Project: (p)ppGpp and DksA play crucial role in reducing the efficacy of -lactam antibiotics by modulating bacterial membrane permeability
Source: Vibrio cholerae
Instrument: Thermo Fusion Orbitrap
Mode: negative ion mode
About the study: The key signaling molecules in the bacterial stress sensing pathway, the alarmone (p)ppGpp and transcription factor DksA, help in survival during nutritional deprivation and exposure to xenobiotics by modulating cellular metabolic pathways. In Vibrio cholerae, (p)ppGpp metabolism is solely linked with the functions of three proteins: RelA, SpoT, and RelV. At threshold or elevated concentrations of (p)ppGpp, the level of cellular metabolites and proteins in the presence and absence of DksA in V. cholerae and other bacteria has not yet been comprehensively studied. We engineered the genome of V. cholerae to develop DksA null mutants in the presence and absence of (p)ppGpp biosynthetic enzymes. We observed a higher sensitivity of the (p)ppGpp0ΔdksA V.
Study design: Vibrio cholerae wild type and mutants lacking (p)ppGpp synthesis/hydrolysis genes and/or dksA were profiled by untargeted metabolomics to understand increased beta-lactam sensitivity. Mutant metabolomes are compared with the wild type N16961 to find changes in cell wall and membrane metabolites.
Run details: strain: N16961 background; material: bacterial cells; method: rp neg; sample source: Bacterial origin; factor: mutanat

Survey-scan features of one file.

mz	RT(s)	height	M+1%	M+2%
257.9549	194	3.2e3	-	-
209.8338	196	2.4e4	-	-
201.8020	196	6.2e3	-	-
213.1245	196	6.1e3	-	-
90.7736	196	5.4e3	-	-
261.8133	196	5.3e3	-	-
311.1000	196	5.1e3	-	-
170.9439	196	3.8e3	-	-
342.9477	196	2.9e3	-	-
211.8309	196	2.5e3	-	-
161.8497	198	1.0e4	-	-
149.0243	198	5.7e3	-	-
153.8999	198	5.6e3	-	-
240.9289	198	5.1e3	-	-
446.9062	198	4.7e3	-	-
595.6640	198	4.2e3	-	-
112.0038	198	3.8e3	-	-
136.8936	198	3.6e3	-	-
247.9237	198	3.1e3	-	-
620.0540	198	2.4e3	-	-
125.0355	200	9.3e3	-	-
219.8627	200	8.0e3	-	-
325.9012	200	7.7e3	-	-
396.8913	200	6.2e3	-	-
179.9811	200	5.7e3	-	-
181.9174	200	4.8e3	-	-
181.9472	200	3.8e3	-	-
118.9326	200	3.3e3	-	-
165.9291	200	3.1e3	-	-
327.8775	200	2.6e3	-	-
269.2125	200	2.6e3	-	-
274.1411	201	8.3e3	-	-
248.8872	201	4.1e3	-	-
182.9000	201	4.0e3	-	-
384.8623	201	3.9e3	-	-
363.8930	201	3.2e3	-	-
393.8498	201	3.1e3	-	-
153.8684	201	2.6e3	-	-
199.8050	203	1.8e4	-	-
91.2349	203	7.8e3	-	-
460.8558	203	5.3e3	-	-
224.8270	203	4.6e3	-	-
469.9132	203	4.4e3	-	-
169.0869	203	3.9e3	-	-
213.0381	205	3.2e4	-	-
164.8360	205	1.9e4	-	-
127.0399	205	1.3e4	-	-
230.0284	205	1.1e4	-	-
289.9731	205	1.1e4	-	-
175.9594	205	6.6e3	-	-
462.8787	205	4.3e3	-	-
160.8436	205	3.6e3	-	-
369.8440	205	3.4e3	-	-
188.8614	205	3.3e3	-	-
325.9063	205	2.9e3	-	-
257.0781	207	3.4e4	12	-
117.9285	207	3.1e4	-	-
443.8655	207	1.1e4	-	-
220.1469	207	8.1e3	-	-
144.9432	207	6.2e3	-	-
167.8366	207	5.8e3	-	-
234.8558	207	5.7e3	-	-
266.8509	207	4.9e3	-	-
170.9442	207	4.3e3	-	-
159.0074	207	3.9e3	-	-
311.9438	207	3.8e3	-	-
303.8963	207	3.0e3	-	-
394.8909	208	1.1e4	-	-
217.8501	208	5.2e3	-	-
135.0310	208	4.1e3	-	-
365.8494	208	3.8e3	-	-
194.8557	208	2.8e3	-	-
320.9039	210	8.1e3	-	-
392.8684	210	5.5e3	-	-
134.9878	210	4.9e3	-	-
342.8252	210	4.2e3	-	-
220.8452	210	3.9e3	-	-
617.2254	210	3.2e3	-	-
530.8666	210	2.6e3	-	-
82.9717	212	3.7e4	-	-
90.9927	212	1.7e4	-	-
310.9312	212	1.5e4	-	-
378.9186	212	9.6e3	-	-
231.9436	212	5.4e3	-	-
171.0063	212	4.0e3	-	-
201.1132	212	3.9e3	-	-
227.9668	212	3.3e3	-	-
324.8463	212	3.1e3	-	-
221.8425	214	3.6e4	-	-
367.0622	214	2.9e4	-	-
258.9161	214	2.2e4	-	-
418.0596	214	1.8e4	-	-
353.8962	214	1.6e4	-	-
340.0431	214	1.3e4	-	-
318.0613	214	1.1e4	-	-
283.0816	214	9.6e3	-	-
401.9257	214	6.2e3	-	-
196.9439	214	6.0e3	-	-
365.8890	214	5.1e3	-	-
208.9367	215	6.1e3	-	-
664.2687	215	6.0e3	-	-
188.0564	215	5.9e3	-	-
435.0497	215	5.6e3	-	-
700.0778	215	5.4e3	-	-
361.8724	215	5.0e3	-	-
232.9148	215	5.0e3	-	-
174.0019	215	4.6e3	-	-
370.8864	215	4.5e3	-	-
159.9862	215	4.3e3	-	-
247.8849	215	4.1e3	-	-
350.9285	215	3.8e3	-	-
176.9604	215	2.9e3	-	-
156.0301	215	2.9e3	-	-
227.0674	217	3.4e4	-	-
290.0632	217	3.0e4	-	-
749.1329	217	2.7e4	-	-
263.0442	217	1.4e4	-	-
269.9066	217	4.7e3	-	-
316.8747	217	4.1e3	-	-
223.9021	217	4.0e3	-	-
595.6637	217	4.0e3	-	-
297.8619	217	3.4e3	-	-
301.9184	217	3.0e3	-	-
274.8590	217	2.5e3	-	-
242.9437	219	3.4e4	-	-
267.8481	219	3.1e4	-	-
371.9011	219	2.6e4	-	-
326.9036	219	1.5e4	-	-
175.9686	219	8.8e3	-	-
269.8452	219	8.3e3	-	-
306.9193	219	7.6e3	-	-
452.9230	219	5.8e3	-	-
243.9563	219	4.9e3	-	-
343.8674	219	4.9e3	-	-
388.8741	219	3.7e3	-	-
244.9855	219	3.2e3	-	-
687.1075	219	3.2e3	-	-
250.9212	219	2.9e3	-	-
296.9478	219	2.9e3	-	-
74.0245	219	2.5e3	-	-
316.9481	221	2.0e4	-	-
226.9661	221	1.5e4	-	-
170.8708	221	1.2e4	-	-
157.0117	221	9.6e3	-	-
298.0701	221	7.4e3	-	-
302.1360	221	6.4e3	-	-
88.0120	221	4.6e3	-	-
264.9346	221	4.2e3	-	-
374.9067	221	3.9e3	-	-
158.0457	221	3.8e3	-	-
191.9462	223	3.0e4	-	-
400.0798	223	1.2e4	-	-
225.9268	223	7.2e3	-	-
327.9213	223	5.8e3	-	-
362.9411	223	4.6e3	-	-
136.8938	223	4.6e3	-	-
261.8133	223	3.9e3	-	-
257.9190	223	3.6e3	-	-
257.9549	223	3.4e3	-	-
228.9634	223	2.9e3	-	-
146.9232	224	1.9e4	-	-
316.1516	224	8.5e3	-	-
186.8976	224	5.8e3	-	-
178.0873	224	5.6e3	-	-
160.8436	224	4.9e3	-	-
387.1146	224	4.3e3	-	-
195.8552	224	4.3e3	-	-
284.8384	224	4.2e3	-	-
94.9948	224	3.9e3	-	-
182.9193	224	3.8e3	-	-
82.9717	226	3.5e4	-	-
164.8360	226	2.7e4	-	-
203.0093	226	2.3e4	-	-
307.8903	226	2.2e4	-	-
216.8771	226	1.4e4	-	-
170.8332	226	1.3e4	-	-
146.9613	226	1.2e4	-	-
163.0400	226	1.2e4	-	-
90.9952	226	1.2e4	-	-
141.8680	226	9.2e3	-	-
159.8785	226	7.5e3	-	-
313.0917	226	6.3e3	-	-
143.8650	226	6.1e3	-	-
92.9278	226	5.9e3	-	-
274.1411	226	4.1e3	-	-
161.8756	226	4.0e3	-	-
166.8331	226	3.7e3	-	-
154.9282	226	3.0e3	-	-
174.8871	226	3.0e3	-	-
191.8550	228	1.5e4	-	-
689.0881	228	1.2e4	-	-
551.0826	228	1.1e4	-	-
168.8362	228	1.0e4	-	-
99.0450	228	9.6e3	-	-
209.9491	228	9.3e3	-	-
158.8466	228	7.2e3	-	-
411.8811	228	6.9e3	-	-
197.8522	228	6.8e3	-	-
155.0712	228	3.3e3	-	-
112.0039	228	2.8e3	-	-
185.0455	230	2.5e4	-	-
535.6178	230	1.5e4	49	-
141.0556	230	1.4e4	-	-
333.9383	230	1.1e4	-	-
172.8301	230	7.6e3	-	-
750.1361	230	7.3e3	-	-
320.8865	230	6.8e3	-	-
179.0349	230	5.9e3	-	-
137.0355	230	5.7e3	-	-
211.9181	230	5.1e3	-	-
323.9095	230	5.0e3	-	-
204.9568	230	2.7e3	-	-
164.0352	230	2.7e3	-	-
115.9205	231	3.8e4	-	-
238.1086	231	5.2e3	-	-
88.9879	231	3.3e3	-	-
357.0435	233	5.0e3	-	-
573.1278	235	3.8e4	-	-
385.0095	235	1.5e4	-	-
68.9956	235	7.5e3	-	-
467.0821	235	6.0e3	-	-
173.5506	235	5.3e3	-	-
602.1572	237	3.6e4	-	-
572.6245	237	2.8e4	-	-
381.0663	237	8.3e3	-	-
412.0425	238	3.0e4	-	-
380.0614	238	1.9e4	-	-
398.0536	238	1.5e4	-	-
342.0402	238	1.4e4	-	-
376.0667	238	1.1e4	-	-
351.0691	238	9.6e3	-	-
476.9892	238	9.5e3	-	-
593.1560	238	6.1e3	-	-
664.2687	240	3.1e4	-	-
617.2257	240	2.5e3	-	-
603.6614	242	3.6e4	54	-
185.0455	242	3.2e4	-	-
141.0556	242	1.5e4	-	-
200.0564	242	9.6e3	-	-
400.1112	242	9.2e3	-	-
97.0657	242	5.4e3	-	-
221.8425	244	3.3e4	-	-
146.9232	244	2.0e4	-	-
465.0397	244	1.9e4	43	-
900.1578	244	1.9e4	37	-
332.1466	244	1.5e4	-	-
352.8538	244	1.3e4	-	-
90.9954	244	1.2e4	-	-
209.8338	244	1.2e4	-	-
125.8730	244	1.1e4	-	-
353.8962	244	1.1e4	-	-
136.8630	244	9.8e3	-	-
185.8656	244	9.1e3	-	-
209.9491	244	9.0e3	-	-
439.8885	244	7.3e3	-	-
931.0872	244	7.2e3	-	-
163.8973	244	6.8e3	-	-
241.8992	244	6.3e3	-	-
922.1400	244	5.6e3	-	-
232.8587	244	4.6e3	-	-
242.8876	244	4.4e3	-	-
324.8810	244	4.1e3	-	-
263.8558	244	4.0e3	-	-
456.8788	244	3.0e3	-	-
117.0192	246	3.8e4	-	-
225.8974	246	3.5e4	-	-
205.8397	246	3.1e4	-	-
207.8367	246	3.1e4	-	-
217.8656	246	3.0e4	-	-
187.1087	246	1.3e4	-	-
179.9362	246	1.2e4	-	-
123.0086	246	9.2e3	-	-
256.8934	246	8.1e3	-	-
127.8701	246	7.4e3	-	-
535.6176	246	6.6e3	-	-
292.9090	246	5.6e3	-	-
163.8468	246	5.5e3	-	-
126.8808	246	5.3e3	-	-
142.9749	246	5.0e3	-	-
199.8994	246	4.9e3	-	-
146.0457	246	4.6e3	-	-
191.9315	246	4.3e3	-	-
128.8779	246	4.2e3	-	-
462.8787	246	4.2e3	-	-
630.1175	246	3.9e3	-	-
118.9924	246	3.7e3	-	-
125.0243	246	3.4e3	-	-
191.9289	246	3.2e3	-	-
307.8959	246	3.1e3	-	-
233.9308	247	2.5e4	-	-
257.9137	247	2.1e4	-	-
466.0872	247	1.4e4	-	-
135.9019	247	1.1e4	-	-
307.8907	247	1.1e4	-	-
216.0514	247	8.2e3	-	-
187.8735	247	5.8e3	-	-
289.8857	247	5.7e3	-	-
219.8627	247	5.4e3	-	-
208.9365	247	5.2e3	-	-
375.8438	247	5.0e3	-	-
192.9589	247	4.7e3	-	-
237.9078	247	4.4e3	-	-
172.9578	247	4.1e3	-	-
162.9398	247	3.6e3	-	-
384.8624	247	3.5e3	-	-
216.9372	247	3.2e3	-	-
374.0871	249	2.8e4	-	-
288.1568	249	1.9e4	-	-
275.8799	249	1.8e4	-	-
662.2166	249	1.4e4	-	-
164.9569	249	1.2e4	-	-
216.8771	249	1.2e4	-	-
307.8562	249	1.0e4	-	-
201.8893	249	5.4e3	-	-
275.9188	249	5.2e3	-	-
189.8706	249	4.1e3	-	-
511.8528	249	4.0e3	-	-
356.8307	249	4.0e3	-	-
252.9164	251	2.3e4	-	-
371.9012	251	2.1e4	-	-
197.8079	251	2.1e4	-	-
134.8647	251	2.1e4	-	-
394.8909	251	1.4e4	-	-
188.9331	251	9.3e3	-	-
420.8413	251	6.6e3	-	-
161.8498	251	5.7e3	-	-
199.8869	251	5.3e3	-	-
167.8366	251	4.7e3	-	-
73.0293	251	4.6e3	-	-
262.9119	251	4.6e3	-	-
248.8872	251	3.8e3	-	-
208.9343	251	3.7e3	-	-
229.0119	251	3.6e3	-	-
137.8989	251	3.3e3	-	-
127.0399	253	2.2e4	-	-
127.0148	253	1.9e4	-	-
604.6643	253	6.9e3	-	-
101.9408	253	5.7e3	-	-
221.9029	253	5.5e3	-	-
392.8684	253	5.4e3	-	-
320.9038	253	5.4e3	-	-
374.9067	253	5.1e3	-	-
325.9013	253	5.1e3	-	-
196.9439	253	4.4e3	-	-
134.9878	253	4.2e3	-	-
360.9709	253	3.9e3	-	-
208.9317	253	3.8e3	-	-
225.9266	253	3.7e3	-	-
343.8673	253	3.5e3	-	-
463.8960	253	3.4e3	-	-
257.9190	253	3.2e3	-	-
132.8677	254	3.3e4	-	-
462.0671	254	2.3e4	-	-
229.8743	254	2.3e4	-	-
354.1058	254	2.2e4	-	-
90.9930	254	2.1e4	-	-
560.1453	254	2.0e4	69	-
98.0245	254	8.9e3	-	-
349.0268	254	8.1e3	-	-
226.9093	254	7.3e3	-	-
302.1359	254	5.6e3	-	-
395.9089	254	5.4e3	-	-
231.9437	254	5.3e3	-	-
373.1730	254	5.0e3	-	-
469.9132	254	5.0e3	-	-
424.8182	254	4.8e3	-	-
269.8451	254	4.7e3	-	-
396.8914	254	4.7e3	-	-
177.0404	254	4.2e3	-	-
403.8787	254	4.1e3	-	-
365.8494	254	4.0e3	-	-
102.9333	254	3.9e3	-	-
324.9428	254	3.4e3	-	-
244.9855	254	3.4e3	-	-
211.9145	254	3.1e3	-	-
599.6470	256	2.0e4	-	-
442.0527	256	1.9e4	-	-
791.2588	256	7.4e3	-	-
223.8395	256	6.4e3	-	-
388.8913	256	5.9e3	-	-
119.9074	256	5.7e3	-	-
224.9088	256	5.5e3	-	-
145.9416	256	5.1e3	-	-
240.9029	256	4.8e3	-	-
122.8940	256	4.5e3	-	-
191.0137	256	3.3e3	-	-
507.8759	256	3.3e3	-	-
277.8770	258	8.7e3	-	-
192.0527	258	8.2e3	-	-
159.8786	258	7.9e3	-	-
184.9159	258	5.4e3	-	-
416.8469	258	5.3e3	-	-
300.9024	258	3.9e3	-	-
214.8800	260	3.6e4	-	-
633.1107	260	3.0e4	69	-
614.6376	260	2.2e4	-	-
607.6429	260	2.1e4	47	-
621.1225	260	1.5e4	69	-
828.3252	260	1.5e4	-	-
317.8306	260	1.5e4	-	-
